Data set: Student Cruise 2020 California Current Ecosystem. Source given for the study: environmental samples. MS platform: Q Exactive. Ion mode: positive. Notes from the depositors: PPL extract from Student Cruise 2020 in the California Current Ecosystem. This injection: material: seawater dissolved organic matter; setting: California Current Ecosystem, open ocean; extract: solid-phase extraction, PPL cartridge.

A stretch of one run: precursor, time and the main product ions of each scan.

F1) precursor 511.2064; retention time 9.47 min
strong (>30%): 475.233 203.139 171.114 107.086 119.086 95.086 121.102 133.101 105.070 123.081

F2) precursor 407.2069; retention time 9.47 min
strong (>30%): 315.159 255.138 297.149 375.182 269.154 329.138 269.117 357.171 227.107 283.133

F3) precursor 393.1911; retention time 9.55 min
strong (>30%): 301.144 241.123 287.165 255.138 315.160 283.134 361.165 213.127 171.117 273.149

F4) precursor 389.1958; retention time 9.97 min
strong (>30%): 389.194 297.149 357.170 184.170 269.154 329.175 251.143 237.128 119.086 311.165

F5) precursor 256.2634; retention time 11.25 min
strong (>30%): 256.264
medium (5-30%): 215.201 89.061
weak (<5%): 215.219 82.101

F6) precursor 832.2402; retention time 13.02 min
strong (>30%): 355.070 299.062 91.058 239.095 285.010 167.056
medium (5-30%): 359.029 225.044 221.085 373.082
